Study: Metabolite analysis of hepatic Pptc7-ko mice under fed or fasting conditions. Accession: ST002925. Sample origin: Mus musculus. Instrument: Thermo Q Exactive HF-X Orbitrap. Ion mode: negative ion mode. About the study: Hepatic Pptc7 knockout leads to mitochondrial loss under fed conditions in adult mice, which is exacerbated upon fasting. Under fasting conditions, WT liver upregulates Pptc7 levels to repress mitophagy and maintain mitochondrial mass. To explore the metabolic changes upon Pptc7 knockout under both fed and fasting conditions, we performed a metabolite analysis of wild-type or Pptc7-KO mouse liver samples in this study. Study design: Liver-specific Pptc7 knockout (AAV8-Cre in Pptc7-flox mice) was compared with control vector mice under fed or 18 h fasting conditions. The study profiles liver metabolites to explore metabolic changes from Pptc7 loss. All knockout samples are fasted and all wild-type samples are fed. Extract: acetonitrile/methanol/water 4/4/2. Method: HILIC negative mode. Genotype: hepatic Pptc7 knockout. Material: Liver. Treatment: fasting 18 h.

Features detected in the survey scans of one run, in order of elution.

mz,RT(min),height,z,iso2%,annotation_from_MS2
268.0495,10.88,6.3e6,1,4,
104.0343,10.89,2.5e7,1,1,
177.0396,10.89,1.8e7,1,1,C6H9O6-
88.0393,10.90,9.5e6,1,-,
132.0293,10.91,8.3e7,1,1,
662.1020,10.92,3.9e7,1,5,
82.9531,10.92,1.1e7,-,-,
195.0503,10.92,6.0e6,1,-,
540.0539,10.93,6.3e7,1,4,
345.6369,10.97,1.0e7,1,-,
346.4680,10.97,8.4e6,1,-,
428.0583,10.97,7.1e6,1,-,
346.0555,10.98,1.4e9,1,2,
693.1191,10.98,7.3e7,1,6,C20H27N10O14P2-
332.0305,10.98,3.9e7,2,-,
333.0590,10.99,1.5e7,1,-,
665.0686,10.99,6.3e6,1,7,
424.0331,11.00,4.8e7,1,3,
351.0975,11.00,1.9e7,1,3,
406.0223,11.00,6.0e6,1,-,
128.0343,11.00,5.2e6,-,-,
133.0133,11.01,1.7e8,1,1,
115.0027,11.01,1.1e7,-,-,
79.9563,11.01,8.6e6,-,-,
124.0064,11.01,7.9e6,-,-,
154.0613,11.01,6.3e6,1,-,C6H9N3O2 [M-H]-
502.0104,11.01,5.9e6,1,9,
297.0647,11.02,1.1e7,1,3,
194.9052,11.03,2.9e7,-,-,
310.9018,11.03,5.7e6,1,15,
232.9243,11.04,2.4e7,-,-,
270.9252,11.04,8.4e6,-,-,
96.8973,11.04,5.9e6,-,-,
174.9366,11.05,9.2e7,-,-,
176.9329,11.05,6.5e6,-,-,
175.9362,11.05,5.3e6,1,-,
629.1349,11.06,8.4e6,1,6,
404.0505,11.06,6.4e6,1,4,
96.9591,11.07,4.1e8,1,5,
252.9145,11.07,3.2e7,-,-,
